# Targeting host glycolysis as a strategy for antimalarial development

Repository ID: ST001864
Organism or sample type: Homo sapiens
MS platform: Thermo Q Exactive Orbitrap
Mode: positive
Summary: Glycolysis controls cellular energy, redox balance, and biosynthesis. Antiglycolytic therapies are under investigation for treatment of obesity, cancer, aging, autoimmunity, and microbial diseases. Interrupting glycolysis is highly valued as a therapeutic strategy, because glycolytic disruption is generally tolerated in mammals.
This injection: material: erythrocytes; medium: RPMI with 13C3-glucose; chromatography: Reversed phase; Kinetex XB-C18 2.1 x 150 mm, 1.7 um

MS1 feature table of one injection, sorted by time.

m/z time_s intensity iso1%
108.914 5 6.3e4 -
69.035 5 4.4e4 -
87.064 6 5.2e4 -
191.180 7 4.8e4 -
209.923 7 4.7e4 -
134.060 7 4.6e4 -
100.080 8 6.6e4 -
286.958 8 4.9e4 -
131.123 9 6.2e4 -
247.191 9 4.4e4 -
129.054 9 7.2e4 -
97.512 9 5.4e4 -
186.076 9 4.5e4 -
127.123 11 5.7e4 -
181.951 12 5.6e4 -
90.508 12 5.1e4 -
371.316 12 4.1e4 -
159.031 13 5.0e4 -
132.984 13 4.4e4 -
101.073 13 4.0e4 -
126.078 13 4.0e4 -
153.938 13 4.5e4 -
131.123 14 5.8e4 -
195.994 14 4.9e4 -
103.059 15 4.9e4 -
220.118 15 2.6e5 -
129.055 16 7.2e4 -
159.962 16 4.3e4 -
126.066 17 5.8e4 -
284.961 17 5.1e4 -
151.148 17 4.8e4 -
79.030 17 8.9e4 -
75.058 17 6.0e4 -
67.055 17 5.5e4 -
175.075 17 5.3e4 -
102.064 18 4.9e4 -
201.123 18 4.5e4 -
98.962 19 5.3e4 -
140.011 21 5.8e4 -
170.081 21 4.7e4 -
228.232 23 5.6e4 -
175.108 23 5.2e4 -
191.082 23 5.1e4 -
158.118 23 4.9e4 -
129.055 23 8.3e4 -
258.251 23 7.5e4 -
209.190 23 6.6e4 -
147.117 23 5.7e4 -
132.984 23 5.3e4 -
163.965 24 5.0e4 -
392.288 26 6.2e4 -
261.110 26 5.8e4 -
223.944 26 5.0e4 -
231.211 27 1.7e5 -
187.148 27 1.1e5 -
249.221 27 1.0e5 -
259.206 27 6.5e4 -
192.138 27 6.2e4 -
327.008 27 5.1e4 -
134.060 27 4.8e4 -
297.083 27 2.2e5 -
191.143 28 5.5e4 -
79.030 29 9.9e4 -
533.192 30 9.4e4 -
224.063 30 6.9e4 -
194.162 30 6.4e4 -
101.035 30 4.6e4 -
170.126 31 4.3e4 -
550.218 32 7.4e4 -
223.133 32 5.3e4 -
154.061 32 5.0e4 -
133.086 32 4.9e4 -
369.122 32 5.1e4 -
168.066 32 4.8e4 -
217.159 33 3.1e5 -
189.128 33 3.0e5 -
459.172 33 1.7e5 44
239.237 33 1.3e5 -
476.199 33 1.3e5 -
446.120 33 7.7e4 -
299.062 33 7.3e4 -
131.123 33 7.2e4 -
100.080 33 6.6e4 -
203.143 33 5.7e4 -
134.105 33 5.5e4 -
154.131 33 5.2e4 -
141.055 34 1.6e5 -
251.164 34 8.2e4 -
191.180 34 7.5e4 -
217.195 34 7.4e4 -
67.055 34 6.9e4 -
161.133 34 6.3e4 -
144.110 34 6.0e4 -
147.117 34 5.8e4 -
122.032 34 5.4e4 -
213.146 34 5.2e4 -
324.217 34 5.8e4 -
151.148 34 5.3e4 -
103.076 34 4.7e4 -
327.008 36 5.3e4 -
